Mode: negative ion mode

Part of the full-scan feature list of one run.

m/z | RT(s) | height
101.937 | 585 | 1.7e1
262.866 | 586 | 2.1e1
200.865 | 587 | 1.0e1
126.935 | 587 | 6.1e0
101.944 | 588 | 1.5e1
117.932 | 589 | 3.3e1
125.932 | 589 | 2.9e1
168.990 | 589 | 9.1e0
147.901 | 589 | 5.1e0
531.286 | 590 | 4.4e1
127.934 | 590 | 7.1e0
113.937 | 590 | 7.1e0
249.196 | 591 | 2.8e1
134.894 | 591 | 1.5e1
134.993 | 591 | 1.0e1
173.924 | 591 | 7.8e0
469.771 | 591 | 7.3e0
146.939 | 591 | 2.4e1
630.211 | 591 | 1.0e1
137.012 | 592 | 3.8e1
532.290 | 592 | 1.2e1
118.998 | 592 | 8.6e0
145.934 | 593 | 2.6e1
103.923 | 593 | 2.0e1
178.978 | 593 | 1.2e1
127.876 | 593 | 7.1e0
101.939 | 594 | 1.6e1
110.947 | 595 | 6.5e0
486.273 | 595 | 1.0e1
117.931 | 596 | 4.4e1
171.874 | 596 | 8.7e0
156.867 | 597 | 6.1e0
125.898 | 597 | 5.3e0
177.862 | 597 | 5.1e0
206.980 | 597 | 2.6e1
262.858 | 597 | 1.1e1
174.878 | 598 | 2.4e1
173.877 | 598 | 2.5e1
114.939 | 598 | 2.1e1
144.925 | 599 | 3.7e1
190.933 | 599 | 1.5e1
585.223 | 599 | 6.1e0
101.932 | 600 | 1.5e1
125.880 | 600 | 1.4e1
531.274 | 600 | 2.6e1
162.980 | 600 | 1.0e1
125.933 | 601 | 3.4e1
118.938 | 601 | 1.1e1
486.295 | 601 | 1.1e1
352.859 | 601 | 8.1e0
134.990 | 602 | 1.5e1
273.795 | 602 | 7.4e0
134.900 | 602 | 2.3e1
136.899 | 603 | 1.1e1
154.945 | 603 | 8.1e0
198.870 | 604 | 6.1e0
675.364 | 604 | 6.9e1
774.285 | 604 | 1.2e1
110.949 | 604 | 9.1e0
676.359 | 605 | 2.1e1
145.930 | 605 | 2.0e1
188.853 | 605 | 8.1e0
125.878 | 606 | 1.1e1
178.983 | 606 | 1.3e1
183.017 | 606 | 1.1e1
190.924 | 607 | 1.3e1
172.865 | 607 | 1.7e1
187.859 | 607 | 1.2e1
253.100 | 607 | 5.5e0
101.929 | 608 | 1.0e1
137.013 | 608 | 3.5e1
135.902 | 608 | 1.0e1
287.780 | 608 | 1.0e1
621.264 | 609 | 6.1e0
127.945 | 609 | 5.8e0
174.872 | 609 | 2.0e1
126.943 | 609 | 9.1e0
125.931 | 610 | 2.9e1
206.976 | 610 | 3.0e1
199.857 | 610 | 2.3e1
585.200 | 610 | 6.1e0
486.297 | 611 | 1.3e1
162.982 | 612 | 1.3e1
118.995 | 612 | 8.7e0
146.938 | 613 | 2.5e1
134.900 | 613 | 1.7e1
142.940 | 613 | 8.1e0
459.239 | 613 | 5.1e0
144.927 | 614 | 3.9e1
125.934 | 614 | 3.1e1
249.189 | 614 | 2.1e1
145.933 | 614 | 2.8e1
101.933 | 614 | 1.6e1
274.803 | 614 | 5.1e0
190.932 | 615 | 1.3e1
272.796 | 616 | 1.6e1
137.012 | 616 | 3.7e1
102.953 | 617 | 3.7e1
161.909 | 617 | 6.1e0
118.949 | 617 | 5.6e0
